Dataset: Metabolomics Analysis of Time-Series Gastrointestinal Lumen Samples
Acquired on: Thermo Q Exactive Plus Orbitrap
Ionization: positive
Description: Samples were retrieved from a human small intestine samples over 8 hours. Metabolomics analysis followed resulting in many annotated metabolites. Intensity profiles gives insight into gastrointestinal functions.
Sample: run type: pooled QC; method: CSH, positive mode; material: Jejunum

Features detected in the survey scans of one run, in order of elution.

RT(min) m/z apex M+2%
11.42 144.1752 2.5e5 -
11.42 804.5493 1.9e5 -
11.42 214.1144 1.7e5 -
11.42 173.0791 1.5e5 -
11.42 291.2442 1.7e5 -
11.42 159.0272 1.7e5 -
11.44 214.1445 4.9e5 -
11.47 1432.2894 7.4e5 -
11.47 1381.2590 1.9e5 -
11.47 1118.9210 1.8e5 -
11.48 214.1506 6.3e5 -
11.48 488.8744 5.2e5 -
11.48 1435.2968 2.2e5 -
11.48 1427.3314 1.6e5 62
11.48 743.6136 5.3e5 -
11.48 369.3537 2.6e5 -
11.48 410.8578 2.1e5 -
11.48 243.9426 1.4e5 -
11.49 214.1470 8.4e5 -
11.49 750.7164 5.9e5 20
11.49 294.9401 4.8e5 -
11.49 220.0519 1.8e5 -
11.49 1380.2553 1.7e5 -
11.49 227.9561 1.6e5 -
11.49 786.8427 1.6e5 -
11.50 139.1235 8.7e5 -
11.50 530.8628 2.7e5 -
11.50 1117.9180 2.3e5 -
11.50 284.9114 1.7e5 -
11.51 729.6462 3.3e5 -
11.51 744.6170 3.3e5 -
11.51 734.8262 1.6e5 -
11.51 159.0273 1.9e5 -
11.51 422.3281 1.4e5 -
11.52 218.9207 3.1e5 -
11.52 566.8910 2.1e5 -
11.53 214.1444 5.0e5 -
11.54 744.8544 2.2e5 -
11.54 142.1596 1.5e5 -
11.55 540.8917 7.6e5 -
11.55 598.8506 3.6e5 -
11.57 142.0043 4.2e5 -
11.57 334.2366 2.3e5 -
11.57 252.0468 2.0e5 -
11.57 214.0679 2.0e5 -
11.57 304.2624 1.9e5 -
11.57 196.1599 1.5e5 -
11.58 217.1056 2.5e5 -
11.58 173.0792 2.2e5 -
11.59 702.8660 1.9e5 -
11.60 237.0767 2.0e5 -
11.62 472.9039 7.3e5 -
11.62 225.2101 4.9e5 -
11.62 214.9577 2.1e5 -
11.62 213.2290 2.1e5 -
11.62 908.8675 2.1e5 -
11.62 964.9292 1.8e5 -
11.62 210.0592 1.8e5 -
11.63 885.7924 8.8e5 22
11.63 139.1235 8.1e5 -
11.63 880.8370 7.8e5 22
11.63 950.9153 3.0e5 -
11.63 901.7654 2.6e5 -
11.64 239.2256 2.8e5 -
11.64 718.8552 1.6e5 -
11.65 196.1598 1.5e5 -
11.66 692.8374 2.8e5 -
11.66 214.0680 2.3e5 -
11.66 218.1523 1.5e5 -
11.66 236.1687 1.5e5 -
11.66 534.8746 1.4e5 -
11.67 227.2074 1.6e5 -
11.68 352.8990 5.4e5 -
11.68 498.9031 3.7e5 -
11.68 469.3310 1.5e5 -
11.69 320.2574 6.2e5 -
11.69 449.3393 3.6e5 -
11.69 422.3285 1.5e5 -
11.69 429.2419 1.1e6 -
11.69 336.2522 5.3e5 -
11.69 803.5472 4.5e5 -
11.69 198.1775 3.1e5 -
11.69 422.8837 2.6e5 -
11.69 490.8717 1.9e5 -
11.69 352.2474 1.8e5 -
11.69 854.8305 1.6e5 -
11.69 381.2998 1.4e5 -
11.70 436.3283 3.5e5 -
11.70 907.8548 1.4e5 -
11.70 378.2995 1.3e5 -
11.72 937.8239 4.6e5 28
11.72 214.1097 4.0e5 -
11.72 932.8682 3.8e5 15
11.72 911.8078 2.0e5 -
11.72 1002.9476 1.7e5 -
11.72 532.8599 1.5e5 -
11.72 906.8511 1.4e5 -
11.72 666.8383 1.4e5 -
11.72 435.3234 9.2e5 -
11.72 158.9647 5.9e5 -
11.73 214.1167 1.9e5 -
11.73 209.2021 1.8e5 -
11.74 214.0291 2.5e5 -
11.74 198.1968 1.6e5 -
11.74 372.0480 1.4e5 -
11.75 139.1235 8.7e5 -
11.75 200.1928 1.9e5 -
11.75 480.8427 1.4e5 -
11.75 153.1392 3.6e5 -
11.75 534.4539 2.2e5 -
11.75 366.3747 1.8e5 -
11.76 745.6294 5.2e5 28
11.76 315.2114 2.6e5 -
11.76 546.8334 1.7e5 -
11.77 450.3595 3.3e5 -
11.77 1119.9342 3.0e5 37
11.77 458.4224 1.7e5 -
11.77 159.0273 1.6e5 -
11.77 490.8716 1.4e5 -
11.78 420.8866 6.1e5 -
11.78 214.0320 8.7e5 -
11.78 548.4696 1.9e5 -
11.78 214.0597 1.7e5 -
11.79 339.3465 2.0e5 -
11.79 210.0593 1.9e5 -
11.79 391.2562 1.8e5 -
11.80 214.0748 6.0e5 -
11.80 385.3804 3.9e5 -
11.80 399.3961 2.2e5 -
11.81 139.1235 8.3e5 -
11.81 448.3522 2.4e5 -
11.81 1440.3318 2.3e5 -
11.81 386.3798 4.3e5 -
11.81 148.1207 2.5e5 -
11.81 214.9580 1.4e5 -
11.82 781.7663 6.2e5 -
11.82 201.1645 4.6e5 -
11.82 810.8009 3.2e5 -
11.82 241.1960 1.6e5 -
11.83 751.7127 5.8e5 -
11.83 725.7783 5.6e5 -
11.83 750.7147 4.7e5 -
11.83 159.0417 4.4e5 -
11.83 725.0565 4.2e5 -
11.83 258.0986 3.9e5 -
11.83 131.0860 3.9e5 -
11.83 187.1489 3.6e5 -
11.83 302.1415 3.2e5 -
11.83 159.2646 1.9e5 -
11.83 231.1099 1.8e5 -
11.84 181.1766 1.0e6 -
11.84 259.2432 1.0e6 -
11.84 181.4222 9.9e5 -
11.84 219.2116 9.5e5 -
11.84 304.1822 9.5e5 -
11.84 287.2746 9.4e5 -
11.84 133.1017 8.5e5 -
11.84 217.1958 8.2e5 -
11.84 189.1645 8.1e5 -
11.84 159.2604 8.0e5 -
11.84 285.2588 7.9e5 -
11.84 205.1959 7.7e5 -
11.84 233.2274 7.7e5 -
11.84 247.2432 7.6e5 -
11.84 313.2903 6.6e5 -
11.84 181.4274 5.8e5 -
11.84 725.6424 5.5e5 -
11.84 236.1685 5.2e5 -
11.84 159.1174 4.7e5 -
11.84 358.0849 4.5e5 -
11.84 357.8347 4.2e5 -
11.84 737.6979 4.1e5 -
11.84 271.2431 4.1e5 -
11.84 245.2275 4.1e5 -
11.84 163.1487 3.8e5 -
11.84 173.1332 3.8e5 -
11.84 299.2745 3.6e5 -
11.84 367.4007 2.9e5 -
11.84 367.3379 2.1e5 -
11.84 724.3570 1.8e5 -
11.84 193.1959 1.8e5 -
11.84 280.1637 1.7e5 -
11.84 797.6419 1.7e5 -
11.84 766.7476 1.7e5 -
11.84 179.1801 1.6e5 -
11.84 159.5884 1.4e5 -
11.84 273.2587 8.5e5 -
11.84 215.1802 7.3e5 -
11.84 145.1017 5.6e5 -
11.84 159.1532 4.3e5 -
11.84 738.7122 3.7e5 -
11.84 261.2590 3.4e5 -
11.84 128.0625 3.3e5 -
11.84 392.2743 1.9e5 -
11.84 358.3477 1.7e5 -
11.85 809.7981 1.1e6 -
11.85 350.2553 1.6e5 -
11.86 279.1602 9.4e5 -
11.86 780.7620 7.9e5 -
11.87 447.3485 6.6e5 -
